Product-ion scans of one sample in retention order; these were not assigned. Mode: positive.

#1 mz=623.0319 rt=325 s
tall (> 50 %) | 623.0309; 540.0059
medium (10–50 %) | 558.0162; 541.0071; 477.9877; 475.9923; 455.9876; 415.9720; 413.9757; 393.9705
short (≤ 10 %) | 559.0168; 457.9803; 373.9604; 353.9554; 351.9597; 331.9545; 291.9391; 289.9427; 287.9487

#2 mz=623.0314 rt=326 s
tall (> 50 %) | 623.0320; 540.0060
medium (10–50 %) | 558.0161; 477.9892; 475.9933; 455.9875; 415.9706; 413.9755; 393.9701; 331.9561
short (≤ 10 %) | 559.0195; 541.0090; 478.9856; 457.9831; 395.9682; 373.9647; 353.9547; 351.9608; 291.9400; 289.9423; 287.9484; 269.9372; 204.9726

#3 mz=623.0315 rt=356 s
tall (> 50 %) | 623.0316; 540.0057
medium (10–50 %) | 558.0176; 541.0092; 477.9887; 475.9911; 455.9873; 415.9709; 413.9764; 393.9697; 331.9526
short (≤ 10 %) | 559.0253; 478.9864; 457.9831; 395.9683; 373.9621; 351.9586; 329.9575; 291.9382; 290.9267; 289.9436; 269.9354; 125.9935

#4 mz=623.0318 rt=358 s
tall (> 50 %) | 623.0319; 540.0063
medium (10–50 %) | 558.0162; 541.0081; 477.9891; 475.9931; 455.9844; 415.9711; 413.9769; 393.9710
short (≤ 10 %) | 559.0185; 478.9876; 457.9834; 395.9690; 353.9584; 351.9593; 331.9522; 291.9379; 290.9263; 289.9444; 287.9476; 269.9371

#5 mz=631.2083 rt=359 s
tall (> 50 %) | 533.2321
medium (10–50 %) | 631.2147; 535.2322; 534.2392
short (≤ 10 %) | 551.2579; 534.1829; 533.1764; 517.1970; 468.2209; 436.0316; 403.1166; 388.9632; 377.1494; 351.1577; 322.7337; 320.0948; 314.9802; 298.0385; 280.0745; 251.1018; 222.1193; 165.0763; 149.0130

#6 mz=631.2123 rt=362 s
tall (> 50 %) | 533.2334
medium (10–50 %) | 631.2060; 535.2457; 534.2362; 488.2214
short (≤ 10 %) | 533.1088; 516.2100; 515.2271; 506.0084; 404.1306; 403.1131; 399.9702; 370.1327; 351.1644; 341.2447; 335.1024; 327.8463; 320.0929; 278.1536; 222.0936; 183.0941; 173.1259; 144.0985; 138.0703

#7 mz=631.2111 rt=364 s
tall (> 50 %) | 533.2344
medium (10–50 %) | 631.2040; 534.2422
short (≤ 10 %) | 551.2451; 516.2316; 503.2165; 488.2098; 432.2077; 404.1200; 351.1678; 334.0999; 328.8591; 241.1522; 230.1137; 185.1231; 133.0929

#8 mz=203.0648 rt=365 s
tall (> 50 %) | 203.0647
medium (10–50 %) | 188.0415; 159.0901
short (≤ 10 %) | 170.1323; 170.0920; 164.0399; 132.9792; 106.0668; 95.0843

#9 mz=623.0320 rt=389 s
tall (> 50 %) | 623.0310; 540.0062
medium (10–50 %) | 558.0167; 541.0096; 477.9884; 475.9930; 455.9879; 415.9715; 413.9765; 393.9698; 331.9528
short (≤ 10 %) | 559.0193; 478.9918; 457.9817; 411.9797; 395.9669; 391.9741; 373.9624; 353.9561; 351.9586; 333.9487; 329.9576; 311.9457; 291.9386; 290.9294; 289.9429; 287.9455; 269.9362; 125.9930

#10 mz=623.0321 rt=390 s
tall (> 50 %) | 623.0322; 540.0063
medium (10–50 %) | 558.0160; 541.0086; 477.9889; 475.9936; 455.9867; 415.9717; 413.9773; 393.9688; 331.9522
short (≤ 10 %) | 559.0229; 478.9858; 457.9875; 416.9577; 411.9829; 395.9640; 391.9747; 373.9652; 353.9530; 352.9453; 351.9590; 349.9639; 333.9462; 329.9568; 311.9469; 309.9486; 291.9389; 290.9264; 289.9424; 287.9496; 269.9374; 125.9945

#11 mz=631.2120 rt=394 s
tall (> 50 %) | 533.2321
medium (10–50 %) | 631.2108; 534.2349
short (≤ 10 %) | 551.2440; 535.2379; 516.1669; 515.2292; 497.2098; 488.2186; 404.1248; 403.1266; 402.8731; 395.1476; 379.1652; 347.1230; 334.1031; 333.1660; 332.0424; 306.1069; 276.9518; 252.0619; 236.1693; 222.1225; 222.0961; 216.0063; 199.0491; 155.0784

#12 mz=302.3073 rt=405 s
tall (> 50 %) | 302.3048
medium (10–50 %) | 284.2953; 106.0877
short (≤ 10 %) | 293.1926; 258.2833; 183.9293; 181.0882; 173.0968; 162.0692; 112.9936

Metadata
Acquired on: maXis
Sample: method: C18 reversed phase, ESI positive, maXis Q-TOF; run type: blank
Project: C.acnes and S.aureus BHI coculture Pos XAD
